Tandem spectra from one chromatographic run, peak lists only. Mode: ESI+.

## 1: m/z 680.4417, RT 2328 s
309.1906	2
336.2294	2
337.2317	2
435.3318	3
436.3373	6
453.3625	2
548.3362	3
592.3622	5
635.3860	7
636.3882	100
645.5012	4
662.5036	28
663.5078	61
664.5100	9

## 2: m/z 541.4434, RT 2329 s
136.9689	4
140.9688	5
151.8297	4
159.9088	4
179.7964	4
201.1022	100
221.7875	4
227.1762	5
228.2865	4
228.8958	4
352.2669	4
425.0077	6
426.1765	4
453.3430	76
486.3357	10
496.1460	5
500.9301	4
523.1121	76
523.3305	23
524.1433	11

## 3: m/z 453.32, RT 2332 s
209.1661	13
210.1501	4
226.1927	7
336.2299	15
417.3249	4
435.3353	100

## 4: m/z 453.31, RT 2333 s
209.1661	14
210.1501	4
226.1927	7
336.2299	15
417.3250	4
435.3353	100

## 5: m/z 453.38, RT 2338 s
209.1653	13
210.1493	4
226.1918	6
336.2287	14
417.3233	3
435.3337	100

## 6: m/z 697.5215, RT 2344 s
209.1666	6
210.1506	5
336.2310	11
337.2150	11
343.3095	18
344.3130	4
435.3367	20
436.3228	4
436.3399	6
452.3635	4
453.3472	30
454.3509	9
471.3578	33
472.3610	12
563.3839	5
569.4794	15
570.4829	6
581.3954	5
661.5070	6
679.5172	46
680.5205	23
697.5272	100

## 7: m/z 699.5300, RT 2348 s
209.1655	3
336.2292	5
337.2137	5
337.2320	5
338.2166	5
343.3078	8
344.3112	8
435.3345	7
436.3379	14
437.3212	3
453.3446	9
454.3482	19
471.3556	13
472.3587	27
473.3615	3
564.3849	4
570.4800	13
582.3959	4
662.5067	10
680.5167	94
681.5200	19
699.5300	100

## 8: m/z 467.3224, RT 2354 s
210.1490	4
336.2282	5
337.2122	15
354.2388	17
431.3018	5
449.3121	100
450.2963	3

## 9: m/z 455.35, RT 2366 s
209.1650	27
210.1490	7
210.1682	27
211.1522	7
226.1915	10
227.1949	9
228.1595	2
327.2839	5
336.2284	10
337.2316	28
344.3104	2
418.3260	10
436.3363	100
437.3394	14
455.3496	78

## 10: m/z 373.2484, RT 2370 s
172.1121	17
186.1277	3
228.1747	49
245.2012	59
311.2480	3
337.2122	20
355.2373	100
373.2484	46

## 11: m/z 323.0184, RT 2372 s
223.0389	8
251.0340	75
267.0288	2
295.0237	100
304.0241	61
305.0275	15
323.0187	79

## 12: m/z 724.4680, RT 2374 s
221.1396	2
265.1662	5
309.1927	8
353.2190	8
354.2224	2
371.2298	3
397.2456	6
398.2490	2
415.2562	3
441.2720	5
459.2826	3
485.2986	4
503.3092	3
529.3247	3
547.3354	4
591.3619	7
592.3652	4
635.3889	11
636.3919	6
679.4150	100
680.4184	69
681.4207	15

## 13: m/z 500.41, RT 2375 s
259.2029	5
337.2140	11
338.2164	3
369.2400	44
372.2673	2
450.2976	10
455.3533	4
464.3174	3
468.3085	14
482.1097	2
482.3254	100

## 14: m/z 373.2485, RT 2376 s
172.1121	16
186.1278	3
228.1747	48
245.2012	56
311.2481	3
355.2380	100
373.2485	50

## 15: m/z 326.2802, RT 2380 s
100.1121	6
120.0236	3
182.1540	9
182.1904	4
192.1382	3
199.2169	8
209.1650	94
210.1489	78
226.1916	3
227.1755	39
308.2697	100
309.2175	2
309.2536	5
317.2391	2

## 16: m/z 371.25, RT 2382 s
120.0236	23
128.1434	15
209.1650	25
226.1589	6
228.1742	7
244.2027	6
245.2012	7
255.2064	11
326.2801	7
337.2122	26
353.0739	23
353.2085	20
353.2549	7
353.3274	8
354.2388	100
355.0698	40
355.2376	26
361.2439	14
361.7673	12
362.2715	12
362.7388	30
362.7755	9

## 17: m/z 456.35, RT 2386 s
209.1650	15
210.1488	3
210.1683	19
211.1522	4
211.1716	8
226.1914	4
227.1948	6
228.1983	3
336.2285	3
337.2317	9
338.2345	15
419.3290	6
435.3334	4
436.3365	2
437.3392	100
438.3421	15

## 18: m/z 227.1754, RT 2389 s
50.9037	3
54.0516	3
88.9909	3
100.1118	8
101.1151	7
117.0380	3
120.0237	15
120.8834	3
124.8930	3
125.8631	3
128.0062	3
136.8519	3
164.1452	10
172.1126	3
173.1201	12
174.8424	3
176.8745	3
186.1276	16
192.8594	3
210.1682	100
211.1712	5
219.8178	3

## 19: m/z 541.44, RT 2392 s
168.1746	17
201.1023	19
209.1649	22
210.1490	26
210.1684	15
211.1522	18
295.2385	18
296.2415	23
337.2125	14
338.2159	21
411.3690	20
412.3730	74
413.3757	31
436.3369	14
454.3468	38
455.3501	22
471.3541	24
472.3575	100
473.3599	51
504.3989	13
522.4091	69
523.4119	46

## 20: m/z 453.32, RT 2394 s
209.1660	15
210.1500	4
226.1926	7
336.2299	16
343.3086	2
417.3249	4
435.3352	100

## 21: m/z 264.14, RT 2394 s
120.0237	10
156.1380	2
184.1332	49
185.1361	4
223.8216	3
227.1755	100
228.1788	4
234.9122	5
238.9132	3
254.7148	8
255.1890	3
255.2163	2

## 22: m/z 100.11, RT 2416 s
57.0615	6
58.0695	6
72.0682	100
72.0808	14
74.0024	7
74.8962	8
82.9072	7
89.9440	7

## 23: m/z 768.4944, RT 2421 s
265.1661	4
309.1927	7
353.2189	7
397.2457	6
415.2563	3
441.2721	6
459.2828	3
485.2986	5
503.3093	3
529.3246	3
547.3354	3
573.3511	2
591.3621	4
635.3887	7
636.3917	3
679.4153	11
680.4186	5
723.4415	100
724.4451	60
725.4477	14

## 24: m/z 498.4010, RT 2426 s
245.1871	3
255.1715	9
337.2135	14
354.2759	2
355.2244	13
453.3438	3
454.3493	3
463.3308	3
471.3557	9
481.3406	100
482.3244	3

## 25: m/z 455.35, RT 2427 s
209.1650	26
210.1490	7
210.1682	23
211.1522	7
226.1915	9
227.1949	8
327.2839	4
336.2283	9
337.2315	25
344.3103	2
354.2541	2
355.2383	2
418.3260	8
436.3363	100
437.3393	14
455.3492	92

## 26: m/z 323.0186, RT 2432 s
223.0389	5
251.0340	46
295.0238	61
304.0241	100
305.0276	25
323.0188	51

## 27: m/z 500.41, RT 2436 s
173.0814	5
210.1498	8
242.1398	7
337.2143	16
338.2170	11
355.2259	7
356.2272	7
369.2398	47
409.9742	10
437.2402	41
450.2977	12
454.3456	6
455.1636	24
455.2512	20
455.3528	7
468.3087	13
472.3592	8
481.7363	6
482.2818	6
482.3216	97
482.3476	100
483.3280	11

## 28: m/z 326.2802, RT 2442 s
100.1121	5
120.0235	3
128.0706	2
182.1540	8
182.1906	4
192.1385	3
199.2170	9
209.1650	89
210.1490	75
227.1755	35
261.2071	2
308.1866	4
308.2697	100
309.0400	3
309.2532	4
317.2373	2

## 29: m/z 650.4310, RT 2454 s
221.1385	4
265.1648	7
309.1912	9
341.2172	3
353.2173	7
385.2436	3
397.2437	5
429.2699	3
441.2699	3
473.2961	3
517.3221	6
518.3258	2
561.3486	10
562.3522	4
605.3749	100
606.3785	49
607.3807	8

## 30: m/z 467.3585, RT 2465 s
209.1649	19
210.1489	4
223.1806	18
224.1645	7
226.1914	8
240.2071	6
336.2281	19
337.2315	3
340.2959	5
350.2439	9
357.3225	3
431.3382	7
449.3485	100
450.3517	44

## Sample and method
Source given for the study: environmental samples
Acquired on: LTQ Orbitrap Velos Pro
This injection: microcosm type: biotic; setting: Laurel stream; treatment: DBNPA biocide; health: hydraulic fracturing impacted; time: day 0; material: stream water
Data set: The impacts of the biocide 2-2-dibromo-3-nitrilopropionamide on microbial community structure and degradation potential in streams impacted by hydraulic fracturing activity
Keywords: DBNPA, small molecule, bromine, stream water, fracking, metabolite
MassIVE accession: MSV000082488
